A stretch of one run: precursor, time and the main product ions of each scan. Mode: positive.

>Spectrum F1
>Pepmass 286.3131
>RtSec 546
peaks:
105.071	7.97
127.108	8.64
175.030	9.64
213.192	11.63
225.054	9.30
243.122	8.64
246.987	9.30
260.088	8.31
266.274	8.31
286.315	100.00

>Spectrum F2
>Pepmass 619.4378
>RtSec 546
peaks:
133.098	4.45
368.114	3.90
497.359	3.67
527.378	3.12
616.342	13.81
616.440	3.51
616.494	3.67
617.334	9.28
617.422	3.28
619.441	100.00

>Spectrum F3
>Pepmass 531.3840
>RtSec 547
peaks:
176.992	3.76
299.239	3.30
319.195	3.30
341.309	3.99
386.260	3.84
399.263	4.53
528.287	5.76
528.371	4.14
529.352	23.49
531.386	100.00

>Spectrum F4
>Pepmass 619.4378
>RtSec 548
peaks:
121.100	4.92
135.116	4.92
173.130	4.08
207.098	4.29
279.236	6.90
616.418	5.96
616.466	5.13
617.338	9.00
617.447	7.01
619.439	100.00

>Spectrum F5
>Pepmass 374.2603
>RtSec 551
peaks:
81.070	5.32
131.003	15.95
149.015	7.67
206.125	7.50
245.230	5.65
263.237	23.24
337.206	39.43
338.215	5.71
338.285	5.26
374.259	100.00

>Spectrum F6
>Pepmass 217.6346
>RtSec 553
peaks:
81.069	13.28
98.975	9.66
112.991	8.85
131.004	23.34
149.014	60.99
150.016	11.27
167.024	41.04
197.120	100.00
203.766	8.05
206.126	83.30

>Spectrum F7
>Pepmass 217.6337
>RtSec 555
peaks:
81.069	10.18
123.115	6.61
131.002	22.14
149.012	13.04
161.136	5.54
163.159	7.86
167.025	25.37
197.121	74.80
206.126	100.00
209.948	5.36

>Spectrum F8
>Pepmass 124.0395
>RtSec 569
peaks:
113.964	3.50
124.039	100.00

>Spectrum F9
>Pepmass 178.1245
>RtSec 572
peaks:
93.044	7.87
119.048	21.26
120.050	14.17
133.036	5.51
147.083	7.48
162.092	8.27
178.121	100.00

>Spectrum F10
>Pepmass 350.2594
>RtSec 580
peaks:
149.013	12.11
231.142	10.44
239.237	16.08
313.207	22.96
313.274	15.45
314.280	11.90
331.217	71.00
331.285	9.60
332.216	9.60
350.262	100.00

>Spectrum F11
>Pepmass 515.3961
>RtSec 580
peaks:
112.027	10.83
223.048	7.43
231.143	17.69
240.150	9.04
331.220	13.07
350.260	100.00
350.762	38.33
387.248	14.10
512.297	7.43
513.356	46.41

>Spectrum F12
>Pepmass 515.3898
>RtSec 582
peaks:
85.102	12.12
131.002	13.13
231.142	20.20
313.202	11.61
331.220	26.93
350.259	100.00
350.760	42.60
351.269	10.94
363.175	13.98
513.357	97.12

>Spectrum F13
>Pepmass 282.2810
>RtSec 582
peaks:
79.070	100.00
81.067	59.48
85.063	86.52
86.057	59.48
126.028	94.61
137.133	64.87
175.154	70.30
211.083	64.87
261.228	73.00
263.240	89.21

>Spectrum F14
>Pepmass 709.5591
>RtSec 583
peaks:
353.267	100.00
354.272	19.37
363.270	2.94
377.270	2.11
379.284	83.59
380.286	20.04
381.291	3.10
528.404	2.08
541.408	2.44
541.916	2.22

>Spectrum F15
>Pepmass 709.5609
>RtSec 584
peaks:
353.267	100.00
354.271	21.01
355.271	2.25
363.263	3.98
363.765	1.43
379.283	87.11
380.286	19.19
381.283	2.07
528.408	1.83
541.409	1.82

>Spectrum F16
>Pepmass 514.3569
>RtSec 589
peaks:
142.029	32.46
157.108	12.24
262.156	18.12
279.238	12.71
495.352	23.76
511.288	20.71
511.330	46.82
512.304	42.60
512.339	15.76
514.357	100.00

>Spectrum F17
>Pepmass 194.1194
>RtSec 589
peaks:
86.978	10.50
95.047	12.45
125.085	16.35
135.048	20.62
137.050	8.17
154.109	9.34
178.048	8.17
181.112	13.23
184.091	17.13
194.121	100.00

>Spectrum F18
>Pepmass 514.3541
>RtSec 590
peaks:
142.027	12.79
234.089	13.25
235.094	13.02
363.262	11.88
376.274	13.93
511.292	25.12
511.330	44.07
512.302	20.79
512.349	24.43
514.360	100.00

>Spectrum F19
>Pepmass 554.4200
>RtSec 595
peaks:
149.010	8.94
244.152	18.44
321.208	8.12
339.220	37.35
376.275	100.00
376.780	51.42
377.280	30.27
413.262	9.86
552.393	7.77
554.419	19.73

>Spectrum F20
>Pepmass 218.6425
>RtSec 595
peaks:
83.083	11.66
131.003	12.62
135.116	8.57
149.013	40.72
167.024	39.28
176.054	7.62
198.129	12.62
207.137	100.00
216.135	13.33
217.109	26.44

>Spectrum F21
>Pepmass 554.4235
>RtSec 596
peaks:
121.067	6.48
173.132	7.82
205.093	6.75
244.153	22.13
332.202	7.15
339.219	33.86
376.278	100.00
376.777	50.59
377.295	9.04
395.249	9.45

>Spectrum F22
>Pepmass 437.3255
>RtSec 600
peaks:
95.085	1.33
137.104	1.48
169.129	1.25
300.307	1.52
337.212	1.33
339.224	1.41
357.236	1.33
401.198	1.37
435.310	22.99
437.324	100.00

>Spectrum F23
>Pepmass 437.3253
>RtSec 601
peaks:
82.944	1.43
147.081	1.17
229.079	1.00
261.231	1.00
331.155	1.53
339.224	3.36
357.237	1.36
376.164	1.00
435.309	17.61
437.325	100.00

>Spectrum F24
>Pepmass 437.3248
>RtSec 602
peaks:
80.948	2.28
205.127	1.51
239.939	1.34
243.146	1.22
339.232	1.06
420.166	1.22
427.808	1.06
429.227	1.38
435.310	25.85
437.324	100.00

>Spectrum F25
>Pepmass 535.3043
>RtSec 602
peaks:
119.086	3.20
132.102	4.51
282.282	3.73
435.356	3.01
497.289	3.53
532.324	6.08
532.366	6.21
533.336	3.20
533.383	10.79
535.303	100.00

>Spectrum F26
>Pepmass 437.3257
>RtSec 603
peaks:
78.104	1.69
82.066	1.80
182.039	2.22
230.958	1.74
233.262	1.69
300.288	1.90
337.207	1.74
339.224	2.54
435.308	96.04
437.324	100.00

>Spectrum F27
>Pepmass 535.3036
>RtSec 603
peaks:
81.070	1.89
132.103	10.03
167.082	1.99
193.126	3.82
307.262	1.89
325.179	2.28
475.755	1.99
532.370	3.13
533.376	6.21
535.301	100.00

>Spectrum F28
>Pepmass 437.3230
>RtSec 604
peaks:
163.043	1.51
216.003	1.91
339.222	1.51
343.126	1.56
352.244	1.76
357.221	1.91
401.354	1.66
421.342	1.51
435.307	100.00
437.325	77.73

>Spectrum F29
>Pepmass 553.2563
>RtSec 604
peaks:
119.087	3.95
120.087	2.71
133.102	2.63
304.159	4.24
376.280	3.51
376.778	5.92
377.281	3.66
420.200	3.44
509.307	3.14
553.255	100.00

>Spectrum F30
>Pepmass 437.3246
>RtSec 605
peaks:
97.107	1.58
115.039	1.24
194.163	1.16
269.107	1.16
299.248	1.16
333.152	1.16
339.223	2.48
391.278	1.45
435.310	59.72
437.325	100.00

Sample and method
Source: Mus musculus
MS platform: maXis
Study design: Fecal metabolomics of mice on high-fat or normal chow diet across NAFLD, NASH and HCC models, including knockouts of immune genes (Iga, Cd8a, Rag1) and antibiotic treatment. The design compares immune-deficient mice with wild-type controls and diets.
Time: 11 months
Treatment: high-fat diet
Material: feces
Health: NASH, obese, no IgM
Method: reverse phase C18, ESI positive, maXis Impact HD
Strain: C57Bl/6
Antibiotics: none
Extract: ethanol-water (9:1)
Project: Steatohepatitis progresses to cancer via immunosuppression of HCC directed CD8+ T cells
